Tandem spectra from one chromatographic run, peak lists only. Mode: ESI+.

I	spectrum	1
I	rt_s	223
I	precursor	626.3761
623.0319: 100
624.0334: 21
89.0592: 18
133.0849: 18
221.1376: 15
177.1116: 10
624.3773: 9
265.1626: 8
623.8677: 6
622.0302: 6
541.0081: 6
199.1255: 6
243.1520: 5
87.0437: 5
615.3561: 4

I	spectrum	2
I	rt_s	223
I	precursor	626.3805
623.0296: 100
133.0873: 29
624.0312: 29
89.0611: 20
221.1384: 13
177.1134: 11
623.8741: 9
541.0040: 7
624.3785: 6
622.0257: 6
199.1232: 5
175.0987: 5
103.0390: 5
155.0992: 5
102.0679: 4
475.9901: 4
476.9887: 4
615.8668: 4

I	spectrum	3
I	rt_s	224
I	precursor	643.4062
89.0601: 100
635.3951: 90
643.4091: 87
133.0856: 81
634.8964: 58
637.3676: 48
177.1132: 35
640.3549: 35
254.1393: 21
232.1281: 20
188.1024: 20
635.9015: 19
117.0919: 18
199.1246: 17
166.0892: 16
243.1551: 14
637.8811: 13
471.8182: 13
102.0680: 12
640.2112: 12
255.1519: 11
463.2394: 11

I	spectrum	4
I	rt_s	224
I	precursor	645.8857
177.1132: 100
133.0857: 73
89.0607: 56
645.8832: 55
643.4116: 35
221.1363: 34
637.8716: 24
637.3574: 23
634.8944: 23
644.0100: 22
635.3898: 20
124.0807: 17
87.0452: 15
199.1290: 13
265.1602: 13
616.8823: 11
243.1517: 11
287.1815: 10
419.2235: 9
210.1210: 9
155.1064: 8
643.8915: 8

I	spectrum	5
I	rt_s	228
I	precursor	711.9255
711.9253: 100
133.0875: 47
709.9456: 45
89.0617: 35
703.4105: 29
700.9283: 28
709.4505: 27
708.4534: 25
701.4532: 24
193.0502: 19
188.1045: 18
254.1401: 16
525.2850: 15
121.1038: 13
704.4100: 13
117.0915: 11
155.1000: 11
146.0973: 11
287.1831: 11
225.1531: 10
309.1912: 10
227.1265: 10

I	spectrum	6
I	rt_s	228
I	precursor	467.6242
133.0876: 100
89.0603: 68
177.1115: 41
188.1048: 34
221.1385: 33
215.1287: 30
166.0906: 25
155.1032: 22
144.0778: 21
199.1296: 17
124.0813: 15
131.0716: 14
80.0561: 14
168.1098: 14
102.0685: 12
435.2563: 11
454.9344: 11
375.1974: 9
464.2578: 9
235.1405: 9
332.7341: 9
265.1597: 9

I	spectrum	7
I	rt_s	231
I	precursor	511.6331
133.0850: 100
89.0606: 82
177.1115: 52
221.1423: 38
215.1260: 35
210.1158: 28
102.0673: 25
254.1466: 19
80.0543: 18
117.0899: 18
189.1096: 17
155.1016: 16
188.1016: 16
265.1418: 14
146.0949: 13
166.0866: 13
199.1441: 11
87.0454: 10
199.0199: 10
506.2954: 10
133.0372: 9
354.2060: 9

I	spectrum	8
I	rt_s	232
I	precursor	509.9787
133.0855: 100
89.0598: 77
177.1145: 74
221.1397: 41
102.0671: 32
199.1315: 26
166.0925: 25
146.0948: 23
210.1169: 19
215.1248: 18
107.0893: 18
175.0902: 17
155.0966: 16
188.1019: 15
298.1677: 15
124.0772: 14
312.1665: 14
211.1260: 14
234.0699: 14
422.1273: 13
503.9657: 13
219.1118: 12

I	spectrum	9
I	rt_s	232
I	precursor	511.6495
89.0597: 100
215.1282: 66
133.0854: 60
188.1054: 44
177.1119: 42
146.0938: 40
102.0683: 34
221.1392: 32
236.1297: 24
87.0461: 23
155.0976: 23
283.1400: 23
243.1482: 19
199.1232: 18
215.0520: 15
134.0873: 13
168.1032: 13
109.1024: 12
391.2451: 11
309.1903: 11
166.0935: 11
189.1044: 11

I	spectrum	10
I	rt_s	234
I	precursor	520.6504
89.0598: 100
133.0855: 97
177.1119: 90
199.1255: 48
102.0667: 48
155.0974: 41
221.1349: 32
124.0814: 21
117.0900: 18
168.1068: 17
243.1510: 17
146.0925: 16
232.1319: 16
144.0773: 16
80.0546: 14
188.1093: 14
103.0401: 11
157.0838: 11
407.1288: 11
289.1740: 10
90.0679: 10
233.7920: 9

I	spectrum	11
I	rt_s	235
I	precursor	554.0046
133.0861: 100
177.1117: 80
89.0613: 35
254.1403: 30
215.1284: 28
144.0781: 26
134.0913: 26
124.0781: 21
146.0925: 19
276.1508: 17
221.1371: 16
259.1451: 16
479.2520: 16
164.1089: 15
265.1680: 15
181.1000: 14
231.0582: 13
548.6578: 13
551.7643: 13
210.1207: 12
261.0421: 12
166.0871: 12

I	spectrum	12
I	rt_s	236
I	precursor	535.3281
177.1117: 100
89.0596: 82
133.0839: 79
221.1393: 34
124.0795: 29
80.0541: 28
102.0687: 24
199.1250: 23
533.2563: 20
175.0989: 19
87.0428: 15
271.1711: 13
265.1753: 12
316.8692: 11
117.0105: 10
154.9245: 10
517.5505: 10
133.9714: 10
410.0714: 10
97.0644: 9
136.1262: 9
223.0760: 9

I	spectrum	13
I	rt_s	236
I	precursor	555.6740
133.0851: 100
89.0596: 55
177.1117: 38
221.1400: 29
210.1136: 25
215.1258: 21
102.0686: 19
144.0750: 18
155.1001: 17
303.1939: 13
272.8274: 12
124.0750: 12
232.1256: 12
146.0921: 11
539.3500: 9
166.0811: 9
548.9941: 9
337.2467: 8
243.1511: 8
505.1080: 8
122.0653: 8
259.1564: 8

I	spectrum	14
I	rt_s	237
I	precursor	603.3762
215.1268: 100
603.3832: 22
585.3573: 20
197.1164: 14
133.0856: 13
303.1783: 13
568.3323: 11
89.0608: 10
567.3353: 10
347.2138: 8
586.3638: 8
369.1280: 7
558.7028: 7
216.1402: 7
342.1218: 7
311.1404: 6
542.1979: 6
198.1204: 6
260.1657: 6
394.9737: 6
499.2831: 6
525.9919: 6

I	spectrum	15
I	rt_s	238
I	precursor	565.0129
133.0858: 100
177.1141: 49
89.0606: 42
87.0445: 19
243.1492: 16
210.1174: 14
124.0829: 13
563.3307: 11
263.1453: 10
155.1099: 10
102.0681: 10
178.1158: 10
168.1080: 10
563.3714: 9
360.0903: 8
166.0865: 8
421.1283: 8
165.1899: 8
125.1003: 8
217.1080: 8
151.0744: 7
563.0057: 7

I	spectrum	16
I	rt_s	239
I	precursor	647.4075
215.1267: 100
647.4022: 27
611.3585: 22
133.0872: 17
644.0149: 13
645.3603: 12
201.1154: 12
89.0582: 11
197.1063: 11
171.0984: 9
645.0143: 9
626.6036: 9
629.3885: 8
561.3085: 8
135.0773: 7
331.6833: 7
327.1934: 7
216.1374: 7
522.9989: 7
645.8892: 7
644.3183: 6
559.3949: 6

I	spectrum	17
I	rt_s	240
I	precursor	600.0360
133.0864: 100
89.0609: 47
177.1141: 45
287.1797: 22
221.1402: 19
594.3512: 16
117.0879: 15
243.1527: 14
261.1391: 13
254.1373: 12
309.1711: 12
216.1396: 12
144.0617: 11
146.0925: 11
199.0864: 11
298.6720: 11
331.1816: 11
412.1154: 11
439.0006: 11
527.1993: 11
215.1565: 11
405.2117: 10

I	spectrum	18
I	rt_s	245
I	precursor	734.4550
734.4455: 100
215.1285: 80
216.1335: 33
177.1149: 21
259.1609: 20
717.4400: 20
89.0576: 15
197.1200: 14
671.4058: 13
171.0939: 11
731.1934: 11
135.0810: 10
252.9316: 10
407.0219: 10
588.1922: 10
308.2747: 10
435.1325: 10
190.0512: 9
276.1622: 9
623.0374: 9
319.2047: 9
391.2360: 9

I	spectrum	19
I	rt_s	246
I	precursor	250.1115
182.0507: 100
250.1123: 86
194.0516: 20
165.0214: 12
209.1528: 6
194.0219: 6
237.1230: 6
151.1115: 5

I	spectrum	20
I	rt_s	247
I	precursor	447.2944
447.2958: 100
428.3154: 10
237.0768: 7
387.0977: 5
429.3242: 5
430.3219: 5
429.1111: 5
193.0490: 4
196.0904: 4
313.0703: 3
426.3122: 3
188.1006: 3
160.9730: 3
128.0681: 3
151.0634: 3
225.0646: 3
364.6501: 3
123.0773: 3
171.0769: 3
391.2095: 3
403.0999: 3
445.2481: 3

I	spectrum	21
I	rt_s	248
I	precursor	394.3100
394.3108: 100
379.2913: 13
378.2845: 6
380.2783: 4
392.2986: 3
161.0907: 3
152.1403: 3
221.1251: 3
135.0780: 2
375.2521: 2
331.1833: 2
350.2506: 2
145.1024: 1
149.9960: 1
135.1188: 1
168.0688: 1
229.1624: 1
277.1614: 1
358.1191: 1
167.1468: 1
197.0849: 1
127.0413: 1

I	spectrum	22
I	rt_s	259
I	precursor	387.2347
387.2331: 100
277.0311: 17
119.0581: 16
174.8813: 11
331.1461: 10
149.0967: 10
169.1171: 10
141.0920: 9
161.0946: 9
263.1437: 8
142.0958: 8
329.2390: 7
369.2297: 7
342.2071: 7
341.1237: 7
189.1697: 6
288.0524: 6
309.0699: 6
278.9626: 5
329.2168: 5
220.9989: 5
192.8624: 5

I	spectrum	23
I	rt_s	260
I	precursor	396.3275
396.3217: 100
394.3127: 55
379.2868: 13
256.2129: 5
381.2101: 5
379.3701: 5
393.8905: 4
84.0754: 4
190.1691: 4
307.0652: 4
352.1939: 4
392.9128: 4
99.0435: 4
133.1013: 4
309.9621: 4
391.2492: 4
338.0797: 4
361.1981: 4
146.9706: 4
194.0479: 4
265.1408: 3
285.0178: 3

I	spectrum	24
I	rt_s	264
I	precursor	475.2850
475.2899: 100
446.2763: 14
431.1323: 14
450.1473: 12
473.2531: 12
156.0863: 12
457.9152: 12
243.1546: 11
326.0926: 11
97.1022: 11
81.0706: 11
175.0927: 11
338.1463: 11
438.1174: 11
196.0251: 10
318.7958: 10
426.4760: 10
231.1429: 10
473.1529: 10
134.0885: 9
402.2193: 9
413.1320: 9

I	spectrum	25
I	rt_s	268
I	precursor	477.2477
281.1387: 100
399.2189: 72
149.0957: 60
339.1592: 52
417.2281: 40
477.2528: 36
179.1057: 35
415.2078: 30
221.1171: 25
135.0782: 20
239.1253: 20
237.1199: 19
418.2262: 19
163.0780: 18
339.1264: 17
223.0977: 17
381.2063: 16
209.1309: 16
251.1762: 16
416.2186: 15
293.1558: 15
145.1024: 15

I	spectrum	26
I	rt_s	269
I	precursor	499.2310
499.2280: 100
483.3568: 28
233.1764: 23
497.2357: 21
175.1318: 15
484.3668: 12
131.0722: 12
360.9854: 12
276.3156: 11
258.9273: 10
80.0555: 10
273.0577: 10
277.8199: 9
439.2219: 9
191.0000: 8
274.1448: 8
192.1772: 8
350.2593: 8
123.0711: 8
173.1358: 8
367.2770: 8
387.1380: 8

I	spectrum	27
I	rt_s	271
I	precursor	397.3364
133.9686: 100
167.1684: 66
348.0078: 59
245.0321: 57
187.1526: 54
337.1909: 54
237.1564: 52
375.2339: 50
324.2325: 48
395.2328: 46
87.0440: 45
173.0107: 45
215.7715: 45
299.1530: 45
279.1705: 43
355.1278: 43
379.2535: 43
129.0703: 41
145.1184: 41
253.1620: 41
293.9487: 41
295.0127: 41

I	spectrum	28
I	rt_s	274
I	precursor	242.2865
242.2845: 100
187.1524: 15
133.0231: 11
129.0575: 10
107.0857: 9
123.1179: 9
213.0990: 9
109.0998: 9
177.1130: 9
228.1164: 6
178.1558: 5
199.1161: 5

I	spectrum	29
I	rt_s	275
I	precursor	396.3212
396.3249: 100
394.3033: 2
377.2591: 1
127.1096: 1
249.1274: 1
371.0356: 1
209.1128: 1
204.0760: 1
205.1826: 1
156.1748: 1
348.8651: 1
358.1246: 1
394.1866: 1
343.2268: 1
91.0555: 1
288.0320: 1
149.0097: 1
195.1019: 1
341.2536: 1
356.1691: 1
376.1784: 1
380.3241: 1

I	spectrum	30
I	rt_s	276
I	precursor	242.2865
242.2840: 100
142.1604: 14
113.0977: 9
219.9388: 7
224.0946: 7
123.0814: 5
186.2192: 4

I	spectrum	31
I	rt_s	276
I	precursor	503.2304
341.1738: 100
299.1652: 62
187.1487: 47
467.2880: 39
359.1795: 38
173.0935: 35
342.1716: 35
501.2820: 35
503.2329: 35
483.2941: 32
243.0442: 30
304.2169: 29
215.1073: 28
302.1540: 27
163.0995: 26
368.2640: 26
216.9279: 26
384.7379: 26
149.1304: 25
175.1318: 25
195.1359: 25
197.1337: 25

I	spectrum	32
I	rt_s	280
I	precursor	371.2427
371.2395: 100
342.9300: 14
89.0610: 13
265.1764: 12
369.2140: 12
360.1815: 11
100.0766: 11
183.1176: 11
111.1109: 10
183.0613: 9
167.1029: 9
160.0852: 8
158.9483: 8
171.9538: 8
253.1852: 8
310.1401: 8
329.2054: 8
147.0700: 8
266.9846: 8
112.0767: 7
219.0604: 7
326.0612: 6

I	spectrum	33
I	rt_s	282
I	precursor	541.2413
541.2413: 100
539.2104: 20
421.1931: 16
156.9861: 10
499.1933: 10
235.1347: 9
300.1243: 9
383.2284: 9
406.6942: 9
498.9892: 9
262.2184: 9
502.1984: 9
251.0797: 8
184.0725: 8
272.9263: 8
401.2128: 8
243.1683: 8
278.2106: 8
481.2200: 8
210.0021: 7
438.5295: 7
177.1204: 7

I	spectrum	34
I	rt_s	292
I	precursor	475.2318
279.1219: 100
397.1950: 88
398.2006: 52
161.0966: 51
135.0770: 26
379.1853: 26
237.1092: 24
179.0892: 24
151.0783: 21
157.0999: 21
149.0970: 19
415.2164: 18
280.1352: 18
89.0600: 16
187.1404: 15
185.1308: 15
191.1060: 14
230.1600: 14
173.1272: 14
235.1517: 12
472.3286: 12
165.0709: 12

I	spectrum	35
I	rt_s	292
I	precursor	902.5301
494.3374: 100
495.3374: 29
367.2314: 27
593.3705: 16
212.1790: 15
368.2389: 13
155.0792: 12
255.1555: 9
594.3639: 9
254.1511: 8
902.5423: 8
327.2595: 7
899.5334: 7
161.1332: 7
801.1270: 7
221.0827: 7
143.0841: 6
481.3716: 6
513.1815: 6
612.2917: 6
281.1440: 6
99.0439: 5

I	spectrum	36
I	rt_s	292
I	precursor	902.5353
494.3332: 100
495.3395: 38
367.2346: 21
902.5359: 18
593.3625: 16
279.1321: 15
254.1519: 13
268.1625: 12
565.3746: 11
381.1961: 10
496.3359: 10
155.0813: 10
340.2426: 9
593.3278: 7
384.2402: 7
773.4614: 6
281.1836: 6
197.1270: 6
138.0548: 6
899.4528: 6
169.1310: 5
505.2379: 5

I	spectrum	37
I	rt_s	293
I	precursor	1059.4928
541.2415: 100
542.2433: 25
1059.4868: 17
481.2189: 13
543.2484: 8
482.2214: 6
331.1219: 6

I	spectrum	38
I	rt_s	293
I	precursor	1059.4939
541.2401: 100
1059.4954: 36
542.2441: 33
481.2161: 13
543.2477: 9
331.1157: 5

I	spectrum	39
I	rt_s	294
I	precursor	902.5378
494.3370: 100
495.3309: 48
565.3683: 18
541.2388: 16
155.0805: 15
367.2397: 12
367.2175: 11
226.1562: 11
381.1896: 11
593.3736: 10
280.1323: 9
381.2647: 9
542.2618: 9
282.2467: 8
279.1349: 8
667.3775: 7
385.2733: 6
238.1509: 6
254.1511: 6
339.2322: 6
227.1767: 6
234.0756: 5

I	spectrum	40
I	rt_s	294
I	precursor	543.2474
541.2418: 100
481.2238: 22
331.1174: 7

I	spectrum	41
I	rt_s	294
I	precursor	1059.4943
541.2423: 100
1059.4945: 32
542.2419: 21
481.2213: 13
543.2485: 4

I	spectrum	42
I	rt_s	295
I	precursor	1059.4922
541.2401: 100
1059.4878: 31
542.2424: 28
481.2164: 19
543.2457: 8
331.1171: 5

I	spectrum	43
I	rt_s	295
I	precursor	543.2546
541.2439: 100
481.2241: 16
331.1189: 6
541.1027: 5
482.2177: 5
95.0857: 4
541.1379: 4

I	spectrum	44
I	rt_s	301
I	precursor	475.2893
475.2862: 100
473.3067: 12
332.1847: 10
239.1472: 9
129.1375: 8
410.1115: 8
170.0826: 8
285.2351: 7
394.1151: 7
85.0652: 7
235.1256: 7
472.3618: 7
153.0653: 7
277.1792: 7
414.1689: 7
427.1490: 7
430.1415: 7
413.1189: 7
473.3536: 6
457.3430: 6
326.2594: 6
341.2378: 6

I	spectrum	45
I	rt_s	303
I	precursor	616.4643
246.9194: 100
616.4573: 89
245.9398: 83
175.1302: 82
373.9617: 56
243.9441: 49
289.9447: 48
540.0123: 46
267.9378: 43
117.0917: 43
266.9254: 43
477.9872: 41
455.9945: 34
131.0727: 32
331.9563: 31
177.1696: 31
229.9171: 31
599.4257: 30
413.9723: 28
203.9855: 26
321.1466: 26
291.2205: 25

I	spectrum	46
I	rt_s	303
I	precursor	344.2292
121.0642: 100
269.1892: 68
325.2165: 32
135.1175: 32
297.2198: 22
161.0940: 17
122.0681: 14
344.2259: 13
163.1489: 12
147.0797: 11
133.1024: 11
307.2065: 10
135.0795: 9
267.1729: 9
270.1883: 7
298.2198: 6
308.2080: 6
136.1182: 6
175.1088: 5
109.1032: 5
173.0962: 5
119.0821: 4

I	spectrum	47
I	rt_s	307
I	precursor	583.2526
583.2500: 100
523.2305: 21
463.2098: 10
142.9367: 8
149.0986: 7
580.2704: 6
581.2816: 6
550.7169: 5
99.0852: 5
267.9593: 5
517.9631: 4
95.0468: 4
262.1537: 4
124.0823: 4
242.2852: 4
320.1912: 3
429.2011: 3
506.9832: 3
539.1965: 3
109.0642: 3
308.1872: 3
260.0513: 3

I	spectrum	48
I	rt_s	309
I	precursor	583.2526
583.2488: 100
523.2235: 17
581.2300: 10
463.1985: 8
580.2498: 8
581.3629: 7
185.2253: 7
338.2238: 7
563.2736: 7
580.0045: 6
391.1482: 5
464.2069: 5
581.2731: 5
503.2471: 5
209.1192: 5
405.3562: 5
580.3363: 5
255.1897: 5
401.2997: 4
444.1348: 4
142.9388: 4
406.3338: 4

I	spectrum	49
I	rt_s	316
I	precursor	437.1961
437.1912: 100
430.1449: 15
216.1446: 9
435.2784: 6
407.1162: 6
240.9867: 5
391.1424: 5
174.9845: 5
282.1416: 5
79.0525: 5
415.1594: 5
205.1930: 5
239.1497: 5
357.1052: 5
191.1783: 4
371.0980: 4
119.0898: 4
416.1786: 4
425.1521: 4
286.2460: 4
395.3423: 4
343.2736: 4

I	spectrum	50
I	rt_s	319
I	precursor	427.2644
285.2431: 100
286.2443: 17
408.2510: 15
254.2469: 12
427.2642: 9
255.2542: 8
409.2559: 7
216.0644: 7
287.2476: 6
365.2182: 6
425.2406: 5

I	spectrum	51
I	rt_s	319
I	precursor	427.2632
285.2423: 100
286.2443: 40
427.2670: 31
254.2532: 25
408.2563: 15
425.2425: 12
229.2170: 11
365.2059: 10
409.2455: 8
98.9851: 6
353.2424: 6
425.1767: 6
425.3802: 6
416.1750: 6
287.2441: 5
411.7576: 5
351.1254: 5
164.1079: 5
359.7096: 5
376.2151: 5
391.2884: 5
145.1035: 5

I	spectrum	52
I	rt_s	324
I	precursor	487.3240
487.3260: 100
426.1428: 19
449.1558: 19
233.1880: 17
484.2311: 15
128.9425: 11
442.1853: 11
312.2574: 10
443.1852: 9
447.8066: 9
299.2539: 8
385.1159: 8
106.0731: 7
485.2946: 7
160.1206: 7
183.1426: 7
369.1408: 7
411.2339: 7
190.1329: 7
445.0869: 7
201.1691: 7
231.1765: 7

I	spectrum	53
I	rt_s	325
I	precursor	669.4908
357.1478: 100
669.4955: 81
358.1526: 21
133.0844: 20
119.0870: 17
177.0977: 16
667.4898: 15
664.7101: 13
558.0338: 12
667.3228: 10
559.3736: 10
609.2781: 10
118.0878: 10
459.2807: 9
207.0528: 9
296.1956: 9
655.4092: 9
245.1710: 9
610.3341: 9
117.0907: 8
135.1207: 8
274.1721: 8

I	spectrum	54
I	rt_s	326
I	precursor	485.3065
311.2593: 100
485.3096: 44
483.2493: 26
312.2628: 25
313.2694: 13
280.2278: 9
483.2003: 8
159.1181: 7
247.0570: 7
211.0755: 7
443.1988: 7
299.2645: 6
447.2533: 6
220.1786: 6
124.0796: 6
437.2670: 6
113.0595: 5
415.1228: 5
158.1352: 5
201.1700: 5
401.1669: 5
88.0417: 5

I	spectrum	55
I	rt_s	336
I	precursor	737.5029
737.5010: 100
679.2911: 3
734.4869: 2
426.1322: 2
734.5400: 2
733.5527: 2
184.0759: 2
735.3041: 2
297.1873: 2
93.0746: 1
631.3652: 1
657.3046: 1
683.1497: 1
649.5418: 1
677.9092: 1
117.0901: 1
735.3440: 1
646.2135: 1
708.4161: 1
167.0859: 1
197.1283: 1
295.2292: 1

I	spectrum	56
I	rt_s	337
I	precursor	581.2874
581.2956: 100
523.2502: 19
201.1599: 16
461.2305: 16
521.2722: 12
89.0607: 9
145.1019: 9
502.2772: 9
579.2656: 9
401.2258: 8
501.2659: 7
259.2071: 6
164.8912: 6
479.2278: 6
205.1222: 6
508.3525: 6
399.2408: 6
578.4250: 5
172.0792: 5
383.2121: 5
261.2324: 5
518.1953: 5

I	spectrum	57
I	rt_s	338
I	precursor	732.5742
117.0898: 100
716.5148: 54
715.5126: 50
175.1284: 46
385.1850: 46
558.3049: 41
249.0809: 38
291.2215: 38
417.2452: 32
107.0300: 31
371.2218: 31
415.2451: 31
706.9738: 30
729.3808: 30
722.9326: 29
233.1745: 28
618.0153: 28
139.1048: 27
191.0856: 27
311.2166: 27
551.3178: 26
558.7700: 26

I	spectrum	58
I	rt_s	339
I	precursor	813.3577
813.3563: 100
693.3075: 30
811.3644: 30
753.3333: 27
633.2869: 17
203.1736: 11
311.2015: 11
488.2742: 11
811.7930: 11
205.1063: 10
133.0913: 10
374.0760: 9
751.3459: 9
237.1128: 9
772.9825: 9
271.1481: 9
524.8181: 8
162.9748: 8
184.0647: 8
237.1492: 8
199.1669: 8
727.8180: 8

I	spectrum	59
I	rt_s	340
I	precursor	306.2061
244.1674: 100
306.2026: 54
229.1432: 31
245.1764: 20
260.1257: 13
142.0741: 11
137.0123: 10
138.0469: 9
151.0942: 7
204.1422: 7
201.1111: 6
217.1207: 6
179.0981: 5
230.1482: 5
289.1937: 5
199.1708: 5

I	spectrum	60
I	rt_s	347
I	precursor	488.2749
488.2784: 100
313.2723: 63
445.2333: 49
383.1619: 39
314.2757: 28
419.1758: 27
442.1910: 22
427.2182: 21
325.2743: 12
247.0604: 11
471.3517: 11
420.1911: 11
424.1811: 11
443.2050: 10
401.1719: 10
95.0829: 10
166.0581: 9
122.1067: 9
205.1428: 8
173.0762: 8
133.0871: 8
91.0467: 8

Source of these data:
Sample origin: Homo sapiens
Mass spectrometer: maXis impact HD
This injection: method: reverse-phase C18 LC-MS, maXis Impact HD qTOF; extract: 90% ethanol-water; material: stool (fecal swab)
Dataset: American Gut Phase 1 - Metabolomics
